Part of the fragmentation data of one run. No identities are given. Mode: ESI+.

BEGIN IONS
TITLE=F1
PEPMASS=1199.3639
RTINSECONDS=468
171.0733 17
185.0616 16
207.0259 15
219.1748 100
220.1807 28
320.8686 18
362.9170 17
378.3190 15
423.2168 15
563.2261 31
564.2295 16
620.2819 30
624.4411 15
682.4532 18
730.2994 15
731.4143 36
739.6721 14
900.6077 21
916.4640 18
921.3811 14
921.5821 44
922.5916 46
923.6053 18
1056.0920 15
1081.5000 14
1121.3344 15
1182.2278 18
1185.1584 15
END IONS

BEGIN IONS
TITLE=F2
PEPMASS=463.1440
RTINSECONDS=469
158.9543 45
175.1452 48
191.0633 32
194.9786 10
204.0925 55
215.1481 52
226.9447 52
273.1822 64
329.3209 66
331.0605 25
335.1469 60
351.1807 37
351.1890 100
352.1826 93
353.1073 27
353.1896 47
361.2431 40
391.2094 55
393.2118 26
407.2426 45
460.3048 26
461.2834 45
461.3344 68
END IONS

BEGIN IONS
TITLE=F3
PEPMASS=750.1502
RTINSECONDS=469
256.9214 4
265.9509 5
317.0479 4
331.1546 7
333.0879 5
441.3277 4
469.6864 5
487.1861 4
506.0529 5
599.2416 5
653.2953 6
653.3494 5
655.3083 6
655.4939 5
677.1581 4
677.2927 5
693.3517 10
694.3580 6
695.3555 10
696.3340 5
709.3773 100
710.0045 4
710.3830 44
711.3762 28
712.3787 16
713.3802 6
747.5572 5
748.4772 5
END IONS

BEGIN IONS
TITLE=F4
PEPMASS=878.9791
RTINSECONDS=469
99.8939 4
116.0537 17
122.8410 4
172.1151 49
173.1187 10
205.0860 4
238.9824 4
266.0710 4
268.0223 7
269.0262 4
270.0161 6
270.0376 5
286.0291 14
287.0280 5
288.0337 10
297.1881 4
323.1415 6
333.0951 4
363.8162 4
388.8511 4
471.1049 100
472.1022 28
473.1005 55
474.1005 13
475.0896 8
548.2958 4
651.4085 5
661.3567 4
END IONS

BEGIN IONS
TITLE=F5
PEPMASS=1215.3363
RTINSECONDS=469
192.0274 60
218.9216 72
221.0736 89
223.0667 77
239.0840 75
299.0541 58
355.0684 70
397.4221 68
521.8672 60
551.2731 70
569.7291 91
590.5234 64
592.1592 72
606.1799 66
637.2831 66
647.4423 92
667.7443 58
718.4777 85
755.4800 75
799.7141 66
891.7907 66
1017.6477 66
1032.1239 60
1111.0146 74
1173.0824 64
1212.5295 70
1212.7722 72
1213.2089 100
END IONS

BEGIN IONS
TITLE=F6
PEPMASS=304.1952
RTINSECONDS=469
163.0097 34
212.2354 100
213.2344 24
244.7410 5
263.1185 32
END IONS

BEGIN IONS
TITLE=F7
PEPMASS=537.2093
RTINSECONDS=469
105.0696 47
141.9696 100
155.0714 76
158.9694 54
184.8884 69
186.0756 49
199.0993 51
200.8697 61
208.8857 59
212.2474 71
219.1190 61
248.0541 58
299.0506 66
314.8698 58
329.1584 44
336.7995 83
381.1580 54
411.2204 68
453.2268 47
466.3237 61
471.2362 61
472.9833 80
479.2150 56
480.4008 49
510.0096 49
534.3763 51
535.2969 58
535.4074 71
END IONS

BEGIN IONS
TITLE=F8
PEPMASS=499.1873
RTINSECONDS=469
119.0849 77
137.0100 89
137.0636 72
144.9277 61
156.9483 74
159.1200 65
184.8857 72
195.1148 61
215.8201 100
223.0994 60
225.0658 84
252.8808 47
295.6769 9
301.2125 77
352.1020 65
361.8978 30
370.2026 60
374.3422 9
377.1508 9
391.4063 53
420.4045 9
459.3147 68
495.8299 61
496.8364 77
497.0849 28
497.3290 53
497.4799 39
END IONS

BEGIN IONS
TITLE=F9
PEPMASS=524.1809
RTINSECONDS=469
133.0320 49
170.0959 57
184.8922 75
190.9698 65
239.2717 60
252.8701 48
255.2334 42
263.1088 58
271.3169 40
283.2471 46
320.8645 100
341.8331 48
359.1241 54
368.0154 48
385.1902 83
386.1204 57
412.1492 48
445.2709 45
482.3046 51
522.2583 60
522.3224 68
522.5834 82
522.6768 60
END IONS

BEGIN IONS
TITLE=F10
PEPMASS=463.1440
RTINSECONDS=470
121.9668 70
128.9244 7
156.0817 45
184.8856 64
191.1870 80
218.9775 42
225.0432 49
226.9567 41
235.1335 59
286.8997 46
322.2119 41
331.1762 33
351.1712 100
351.1852 52
353.2082 46
359.3012 70
396.2682 30
398.1722 68
407.2380 49
408.2350 38
416.3051 56
425.3484 43
426.2396 26
443.3368 45
460.3128 61
460.7018 45
461.2701 39
461.3257 43
END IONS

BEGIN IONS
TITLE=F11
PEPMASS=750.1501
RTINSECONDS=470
158.9554 7
191.1485 8
237.0111 6
265.1076 6
289.1425 8
315.0569 6
331.1375 6
333.0668 13
351.0868 6
362.4355 7
441.2899 8
471.1345 7
515.1688 7
601.3089 7
655.3221 7
664.3848 6
693.3420 32
694.3538 23
695.3363 9
696.3407 7
708.4406 7
709.1295 8
709.3777 100
710.3793 63
711.3762 57
712.3777 20
746.4976 7
748.5314 9
END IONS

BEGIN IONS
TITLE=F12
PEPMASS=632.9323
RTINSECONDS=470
111.0439 57
118.1506 59
151.1508 64
206.1248 49
225.0464 74
226.0431 100
226.9505 49
227.0316 55
279.1553 59
281.0539 65
281.9990 50
283.2704 51
286.0172 50
293.1668 51
310.3044 80
342.2673 59
348.7376 76
359.0551 61
432.3178 50
458.2786 58
475.3581 64
496.8318 65
551.1188 54
565.4094 54
570.3630 50
575.3483 61
595.5692 66
598.9199 68
END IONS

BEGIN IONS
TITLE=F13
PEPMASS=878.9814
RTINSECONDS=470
116.0556 29
118.0468 9
128.1538 9
129.0770 10
151.1459 9
172.1166 75
173.1204 16
173.1412 8
217.0439 11
218.8097 8
218.9156 9
246.1487 7
268.0224 12
270.0136 8
286.0297 17
316.3299 8
450.9458 9
457.8398 7
471.1054 100
472.1084 29
473.0982 57
474.1023 23
475.1029 8
561.4788 8
815.5449 7
875.5836 11
875.6308 10
876.5624 12
END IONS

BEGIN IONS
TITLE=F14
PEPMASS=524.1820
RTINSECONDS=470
184.8883 40
211.1238 55
213.1123 42
255.2365 39
269.1705 36
283.2630 76
292.1317 36
298.3340 55
298.3480 37
298.3528 45
302.2530 37
366.3449 41
369.0737 32
393.7090 42
405.2287 52
417.1461 39
436.9483 33
437.2521 36
453.2012 42
521.2398 60
522.4855 45
522.6039 100
END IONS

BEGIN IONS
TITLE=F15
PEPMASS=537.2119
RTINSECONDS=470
128.9482 69
130.1624 83
157.1028 62
170.0673 100
176.9673 60
177.1500 90
182.9907 69
204.0868 54
220.0479 63
233.8078 58
270.3211 60
306.1896 56
320.8629 54
329.0861 86
332.9788 73
349.1577 90
354.8038 77
360.1619 71
363.8046 83
369.2457 83
371.1413 60
387.1965 65
491.1343 54
497.2755 92
516.3982 67
534.3209 81
534.3900 46
535.3549 71
END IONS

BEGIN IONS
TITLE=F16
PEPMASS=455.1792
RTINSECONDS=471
131.0472 100
139.1099 93
169.0928 98
184.8802 71
204.0526 56
230.0585 53
244.1295 18
302.9316 87
312.8669 25
313.8869 9
316.1742 65
336.2736 47
371.1643 42
386.0890 80
406.2790 55
406.9091 87
411.1678 78
419.6783 18
452.5193 22
END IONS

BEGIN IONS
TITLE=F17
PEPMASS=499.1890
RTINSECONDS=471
97.0637 64
115.0687 100
143.0172 83
203.0616 96
226.9477 89
233.1023 85
239.8168 38
241.1131 57
273.1656 28
279.0888 87
290.0841 11
291.0510 32
329.2522 96
342.2305 83
357.1428 96
405.3929 51
427.0700 49
441.1102 77
441.2105 57
467.3771 72
480.3134 47
496.3309 91
497.4531 91
END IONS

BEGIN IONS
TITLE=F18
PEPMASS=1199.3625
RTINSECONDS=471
158.9818 12
166.0834 10
203.1325 13
206.1218 11
219.1746 100
261.2009 12
301.1935 12
388.8586 11
406.2107 13
454.1125 10
529.3133 13
619.2827 11
620.2863 16
627.1042 12
675.3463 20
676.3481 13
677.3715 11
682.4557 11
731.4119 11
786.3660 11
899.5885 27
900.5986 16
921.5779 35
922.5926 16
1001.0490 11
1021.7335 10
1192.8439 10
1195.5605 10
END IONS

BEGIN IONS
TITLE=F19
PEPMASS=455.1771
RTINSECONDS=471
139.1451 63
152.0967 14
187.9862 54
315.1663 84
341.0128 100
343.2105 55
383.2783 27
399.2849 79
417.2516 66
450.0585 27
452.3964 73
452.4980 86
453.3282 52
455.1777 25
END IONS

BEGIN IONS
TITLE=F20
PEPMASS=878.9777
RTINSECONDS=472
116.0538 12
139.0371 7
158.1122 7
172.1154 63
173.1218 9
217.1059 7
259.0914 7
261.1076 7
268.0255 8
286.0391 7
287.0480 8
318.1732 8
350.1326 7
383.8591 7
468.8841 8
471.0198 7
471.1038 100
472.1042 24
473.1007 56
473.8230 7
474.1060 13
475.1022 8
523.0997 8
523.3865 8
593.1909 7
689.4459 7
875.6233 12
876.6349 7
END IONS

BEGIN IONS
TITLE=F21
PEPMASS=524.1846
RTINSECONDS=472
165.0539 35
184.8922 39
186.8963 33
192.9357 48
262.1539 42
267.1562 43
268.2602 42
270.3243 27
283.2670 37
284.2623 35
289.2473 36
294.1899 47
299.3086 35
357.2442 39
369.2068 42
373.1491 43
383.2043 42
413.1718 30
442.2184 34
453.2350 30
477.2654 35
487.3307 42
522.4717 28
522.5763 100
END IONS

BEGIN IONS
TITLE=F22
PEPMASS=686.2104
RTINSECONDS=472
129.9875 51
133.0850 87
142.9363 59
166.0942 100
173.0809 53
179.0224 74
226.9506 60
255.2141 60
261.1816 47
273.7612 44
295.0234 60
311.1688 81
311.2952 59
361.0197 43
405.7535 43
464.1383 51
497.3996 50
499.3946 46
507.2570 49
549.5358 50
603.7123 41
625.3361 50
642.2715 53
643.4977 47
651.3268 84
664.4205 54
672.3547 69
683.4268 82
END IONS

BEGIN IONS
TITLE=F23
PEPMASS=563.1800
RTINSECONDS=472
169.0824 59
184.8828 50
199.0936 36
201.1037 53
226.9547 55
256.0765 36
276.9416 39
281.2908 36
282.2831 53
283.2704 64
296.8174 45
306.8167 53
310.3056 82
317.1977 44
329.8337 45
371.1641 58
381.1693 39
388.8076 49
391.1934 39
399.1656 44
446.2497 34
504.3214 34
532.3306 45
534.2471 41
543.6589 40
559.8621 55
560.8610 56
561.3990 100
END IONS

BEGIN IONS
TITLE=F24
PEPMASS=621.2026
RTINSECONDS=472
124.9299 51
131.0631 67
151.0333 51
157.0878 56
163.1138 52
164.1092 53
180.8993 48
182.8426 67
184.8828 44
206.1275 47
230.1520 43
240.9492 59
259.7073 58
262.1474 52
336.0728 52
340.3589 43
351.0941 49
445.1698 48
558.3515 43
563.3099 43
579.3269 76
584.8682 48
617.3291 62
617.4675 99
618.3878 52
618.4741 65
619.3965 80
619.4319 100
END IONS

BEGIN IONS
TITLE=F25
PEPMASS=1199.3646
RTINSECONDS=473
149.0588 11
153.0778 11
203.1469 10
219.0572 11
219.1730 100
220.1758 35
221.1862 15
226.9508 16
259.1851 12
301.2126 11
310.1027 11
311.9314 9
415.1615 9
522.7999 9
537.4127 9
563.2259 11
564.2333 10
572.8928 9
619.2882 9
675.3482 12
676.3538 9
730.2520 12
899.5894 15
900.6121 19
921.5832 24
922.5895 15
1088.9485 10
1197.7457 11
END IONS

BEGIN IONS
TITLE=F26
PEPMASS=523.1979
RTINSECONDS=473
109.0584 93
156.9932 47
172.1110 87
184.8955 71
209.0153 62
252.8796 64
253.8649 40
269.8601 56
270.3115 56
282.9525 64
298.2115 89
299.3468 60
301.1436 67
313.2651 56
366.8405 64
374.1229 62
381.1931 55
384.9169 75
389.2831 55
400.2642 44
404.8524 62
404.9686 56
453.1846 69
481.2825 45
484.3131 85
490.3146 100
520.3665 80
521.4810 55
END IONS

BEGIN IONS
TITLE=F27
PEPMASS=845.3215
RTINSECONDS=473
161.0995 45
163.1089 46
197.9805 37
207.1029 40
215.0679 40
217.1014 65
219.1783 100
226.9448 44
299.0576 38
313.9735 39
320.0757 40
340.9029 42
353.8221 39
359.2600 42
368.8751 40
407.2909 47
447.3061 42
498.9194 45
564.2298 55
619.3968 47
620.2915 50
734.4692 73
781.3711 40
783.5906 64
786.5908 50
814.5454 38
842.6511 94
843.7896 42
END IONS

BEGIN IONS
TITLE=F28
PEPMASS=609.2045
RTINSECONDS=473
134.9977 62
184.8857 90
199.0348 71
200.8641 69
227.1998 69
229.1208 82
266.9971 57
280.9774 95
282.2834 100
283.2615 74
299.0679 72
310.3172 75
311.2920 85
311.3166 62
336.8142 61
336.9384 72
355.0661 56
399.3092 67
441.2419 74
567.2996 71
569.3683 67
574.3705 57
576.8679 85
578.3602 75
605.4044 64
606.3810 66
606.4468 79
606.8761 54
END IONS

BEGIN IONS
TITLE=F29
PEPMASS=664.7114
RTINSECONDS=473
101.9694 34
115.9351 30
117.0586 39
121.0197 38
136.0147 31
153.0040 33
161.1373 48
216.8945 37
243.9369 63
283.2675 40
283.8806 42
291.1259 48
300.7741 30
311.2967 100
354.3314 36
384.1325 31
393.2869 32
408.2916 35
421.2375 35
441.4073 41
465.1685 32
554.3524 35
578.3842 42
650.3120 33
661.4583 80
662.3729 51
662.5756 32
662.9189 36
END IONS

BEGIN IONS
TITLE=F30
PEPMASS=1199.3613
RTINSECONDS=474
119.0830 29
158.9697 33
189.1236 29
197.9023 28
203.1455 40
219.1724 100
220.1779 45
226.9521 42
259.1630 28
265.9481 30
287.1600 28
342.7690 30
415.1778 32
416.1354 35
551.2695 27
563.2224 44
621.2863 30
732.4295 32
899.5992 68
900.5966 36
921.5684 57
922.5926 51
923.5859 38
1113.5986 32
1138.0330 27
1152.0073 27
1197.2338 35
1197.8287 27
END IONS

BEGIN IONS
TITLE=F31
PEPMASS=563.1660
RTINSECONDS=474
121.0632 22
133.0655 37
140.0790 23
151.0748 63
152.0799 25
163.1168 28
169.0854 26
177.0865 25
179.0735 92
180.0737 70
194.1960 32
197.0837 96
199.1025 22
226.9497 59
234.1402 23
237.1342 22
277.8240 22
290.1661 25
383.1935 23
388.2479 25
391.2018 22
397.1689 23
448.2578 34
449.2831 27
451.2227 45
503.3333 41
560.3914 49
561.3908 100
END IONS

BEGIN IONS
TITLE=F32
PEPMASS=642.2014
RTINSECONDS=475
109.0274 26
121.0134 82
153.0056 30
161.0567 28
187.0791 28
215.1280 34
255.2411 28
258.1451 30
273.1267 31
280.1511 28
282.0731 29
283.2659 100
284.2649 29
292.1528 28
298.9066 27
312.2975 25
348.1773 25
356.1475 26
365.1771 25
391.3088 25
430.2520 28
458.2199 27
489.3375 26
532.3273 26
534.2914 53
583.7439 27
584.3853 35
640.4272 30
END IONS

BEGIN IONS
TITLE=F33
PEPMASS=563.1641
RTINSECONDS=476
107.0847 27
133.0670 100
138.1027 32
151.0747 30
161.1401 39
179.0664 64
180.0778 55
181.1181 54
197.0833 96
199.0997 38
207.1380 26
227.9417 38
236.1250 56
237.1281 64
241.8342 28
264.8879 29
276.1248 32
340.1101 32
390.2149 29
391.2158 29
392.2186 30
448.2624 49
451.2270 33
504.3355 40
554.1565 28
560.3862 94
560.4383 28
561.3955 66
END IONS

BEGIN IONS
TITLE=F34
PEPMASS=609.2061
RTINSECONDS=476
146.0876 76
168.9224 54
173.0604 44
181.1890 45
185.8832 46
202.2178 48
216.9271 60
226.9469 49
240.1041 46
250.1687 48
255.1321 52
283.2667 58
301.1578 54
329.2407 100
355.0704 44
377.2249 49
395.3149 54
422.7673 45
496.8063 51
524.1531 49
529.3743 52
575.4165 57
576.3762 54
605.8870 58
606.3768 48
606.4257 67
606.8780 57
607.4401 44
END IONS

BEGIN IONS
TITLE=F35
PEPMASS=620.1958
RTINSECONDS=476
110.8974 32
138.0465 31
213.0721 35
219.1764 100
220.1665 32
240.9530 33
246.1555 43
290.1898 50
304.0557 40
310.3213 42
330.2468 33
378.2229 35
457.1895 36
467.8086 39
485.3349 37
489.2627 37
515.3552 45
524.3810 36
529.3926 47
617.4474 79
617.5009 42
618.3318 38
618.4233 52
END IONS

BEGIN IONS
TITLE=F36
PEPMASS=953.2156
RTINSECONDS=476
107.0312 21
150.0657 25
159.0776 17
163.1130 100
164.1146 18
179.0735 22
219.1012 19
280.2077 18
289.9458 18
332.1846 20
384.8238 20
410.1604 17
415.1733 40
448.6758 22
471.2395 24
526.0732 20
538.4153 17
563.2251 55
570.2957 22
619.2845 100
620.3009 30
648.9383 17
675.3549 29
676.3848 24
731.4140 33
732.4246 23
734.4969 18
823.4663 20
END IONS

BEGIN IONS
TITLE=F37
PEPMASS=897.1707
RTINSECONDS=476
108.0553 20
121.0687 23
147.0804 22
149.0601 35
160.1513 22
163.1122 100
164.1122 18
193.0800 32
205.1227 22
316.1572 19
324.8079 24
351.1398 25
365.2342 22
415.1831 41
416.1761 26
472.2400 20
479.3394 20
513.2518 19
555.6240 20
563.2248 52
564.2271 20
619.2968 56
620.2899 60
674.2880 25
675.3550 37
676.3622 22
732.3834 19
895.5953 26
END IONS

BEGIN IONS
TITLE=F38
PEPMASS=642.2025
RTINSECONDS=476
121.0145 87
122.0155 66
137.0081 58
153.0077 58
155.0186 40
164.0739 43
176.9544 49
186.0868 40
221.1037 40
232.1358 47
234.1559 48
235.1341 49
251.1770 40
260.1123 40
278.1363 42
283.2676 68
284.2736 52
302.1313 45
365.1924 68
391.3058 44
394.3025 44
471.2500 50
472.2702 65
477.3062 63
477.3325 67
584.3898 100
606.3770 51
640.3881 49
END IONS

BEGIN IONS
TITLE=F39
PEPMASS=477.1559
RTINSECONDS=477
97.9128 16
111.0420 19
113.0412 17
142.8890 17
149.0930 16
153.0542 94
154.0518 18
172.1123 24
173.1206 28
174.1079 16
184.8887 15
193.0439 15
199.0884 20
204.0815 15
211.0606 17
235.0581 16
240.2397 16
253.0668 52
269.2004 16
295.9889 21
304.1632 17
365.1917 100
366.1928 29
418.3022 16
427.0544 17
458.2837 18
474.3398 20
475.3108 34
END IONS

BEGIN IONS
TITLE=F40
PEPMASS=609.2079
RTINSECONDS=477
119.0699 63
126.1388 68
172.0381 63
221.0858 58
239.1049 80
240.9683 49
265.2021 56
283.2697 100
299.0511 51
305.1671 49
310.3099 49
313.3112 90
318.1881 51
332.2970 49
369.2082 48
389.3307 62
411.1404 49
427.0133 68
444.3985 48
491.7883 49
549.3365 89
567.4283 68
589.3641 83
605.4216 79
606.3850 66
606.8874 77
606.9308 59
607.4149 66
END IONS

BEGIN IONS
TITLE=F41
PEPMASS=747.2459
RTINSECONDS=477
141.0512 12
159.0801 18
177.0908 12
182.0876 12
187.0777 12
205.0866 35
223.0888 16
251.0925 94
291.0944 14
413.2820 12
463.2497 21
477.3333 13
575.3600 15
576.3409 15
598.4113 22
635.3694 13
637.2993 13
686.4782 16
687.4790 15
688.4699 15
688.5046 21
693.3502 27
694.3506 12
709.3826 100
710.3838 48
711.3750 19
744.5320 38
745.5189 19
END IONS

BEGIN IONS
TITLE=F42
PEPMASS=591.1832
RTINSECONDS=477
163.0685 26
224.1385 29
225.2274 33
269.0078 28
296.0540 31
309.3210 30
316.3695 37
320.8671 28
413.2941 30
419.2063 31
421.2340 30
433.2834 32
435.3323 33
445.2800 34
460.6942 44
461.2411 32
479.2662 100
483.3637 41
487.3406 53
502.3668 33
507.5861 33
523.3807 30
524.4127 36
540.3334 29
542.1252 28
588.4194 72
589.3740 52
589.4176 41
END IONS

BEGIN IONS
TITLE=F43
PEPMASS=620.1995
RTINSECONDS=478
107.0476 67
163.1066 58
186.0867 45
197.1331 50
220.1783 55
224.0551 59
226.9481 46
233.1180 46
234.1554 55
241.0641 46
259.1566 53
276.8661 63
288.0949 55
291.1059 68
329.2384 51
335.0965 56
421.2585 45
454.2578 56
466.7157 51
477.3180 45
516.3630 53
517.3455 49
551.3114 51
595.4193 53
617.3157 46
617.4445 100
618.4137 47
618.4713 94
END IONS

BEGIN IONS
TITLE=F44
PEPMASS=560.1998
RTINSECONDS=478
107.0496 19
110.0667 19
121.9714 20
162.1285 26
167.1087 18
178.1317 20
190.1224 26
191.1322 25
197.0815 56
208.1331 30
218.1097 23
236.1356 36
254.1371 30
269.8080 24
276.1223 29
305.1694 45
306.1725 26
309.2203 19
334.8849 22
358.2687 22
388.2397 47
389.2401 36
446.2523 42
448.2585 61
498.3471 27
500.3733 100
503.3304 25
558.3726 66
END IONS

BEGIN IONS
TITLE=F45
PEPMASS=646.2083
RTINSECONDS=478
137.0147 52
139.0785 26
171.0159 25
172.1140 34
174.1262 26
196.0948 24
208.1444 25
215.1045 40
234.1361 39
242.1157 52
260.1278 24
262.1443 34
278.1397 26
280.1588 25
298.1773 26
344.1814 30
473.2629 30
474.2746 36
475.2746 36
526.3779 33
534.2958 32
535.3248 100
586.4055 48
590.4055 32
642.4225 29
643.4222 27
643.9402 37
644.4099 31
END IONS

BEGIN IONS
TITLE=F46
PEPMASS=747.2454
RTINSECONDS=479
161.0957 10
177.0883 12
205.0867 28
216.1420 9
233.0793 20
251.0924 72
252.0915 10
269.1044 22
403.2142 9
463.2367 10
575.3538 19
598.9255 10
635.3750 9
653.3218 16
666.5166 10
687.4813 16
688.4954 11
689.5009 10
693.2200 9
693.3406 9
693.3591 10
694.3738 14
709.3806 100
710.3802 29
711.3761 14
744.5219 11
745.5034 14
745.5565 12
END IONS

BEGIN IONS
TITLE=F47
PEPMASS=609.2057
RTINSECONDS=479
129.9923 30
144.9375 27
147.0703 26
184.8901 22
213.1358 22
230.0950 22
283.2610 27
284.2666 19
310.2852 21
314.9301 19
318.0637 23
337.8489 25
355.0738 20
355.1376 33
357.0605 24
357.1357 21
370.1991 19
402.9807 27
429.1790 20
497.2761 24
543.3907 22
576.3802 100
576.8858 51
577.8758 26
588.3736 22
591.8692 24
606.3799 26
606.9058 22
END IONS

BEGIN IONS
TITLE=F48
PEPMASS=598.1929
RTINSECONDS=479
131.0724 74
158.9642 57
173.0838 72
177.0893 57
178.9954 72
186.8884 58
260.8541 68
263.1510 60
272.1603 91
285.0826 52
329.2490 60
336.9021 54
383.2282 52
402.3736 57
450.2872 57
464.7224 88
505.3535 74
529.1448 68
553.3345 58
554.4277 77
562.8716 66
566.3049 65
570.4614 60
594.6178 71
595.3897 60
596.3356 69
596.3937 100
596.5850 57
END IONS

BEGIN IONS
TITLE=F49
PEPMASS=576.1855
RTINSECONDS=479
98.0290 39
122.0945 30
123.1038 30
133.0887 40
144.0761 38
184.8846 30
230.9320 37
240.1162 33
273.1725 33
275.0805 36
341.3515 30
359.1923 33
371.1526 30
390.4504 29
405.2733 27
407.2710 25
409.1463 30
409.2858 36
461.9036 29
495.2942 25
512.8140 31
513.2919 30
535.2482 28
535.2974 38
546.6199 33
555.4310 28
573.4022 100
573.4744 25
END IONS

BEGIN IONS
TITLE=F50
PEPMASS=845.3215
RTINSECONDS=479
107.0491 53
128.0616 51
136.1170 59
145.0669 50
163.1217 50
166.1478 62
207.0862 53
215.0665 51
233.0856 100
234.0784 56
251.0979 69
279.0900 80
362.9211 53
371.1724 69
379.9353 53
474.8164 55
561.5219 53
576.4189 55
603.3661 60
638.0828 51
673.4581 87
673.4976 58
733.4790 52
767.4423 64
785.6042 90
786.6080 65
814.5435 58
842.6406 62
END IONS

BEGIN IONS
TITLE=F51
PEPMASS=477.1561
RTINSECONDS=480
105.8464 5
107.0498 15
116.0531 6
125.0600 42
131.9489 6
135.0446 17
149.0224 5
153.0541 100
154.0571 25
171.0652 47
172.0668 5
172.1230 5
180.0334 6
193.0406 6
236.1605 6
238.0329 6
254.0700 5
265.2506 6
305.1718 18
306.1710 6
320.1971 5
365.1899 16
366.1954 15
367.2031 6
416.8460 6
417.2988 16
418.3055 16
432.1277 6
END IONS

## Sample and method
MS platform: maXis
Run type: standard
Extract: methanol
Method: Bruker maXis qTOF, C18, positive ESI, data-dependent MS/MS
Material: N-methyl-metacryloyl-lupinine
Study: Pretwick Phytochemical Library (NIH)
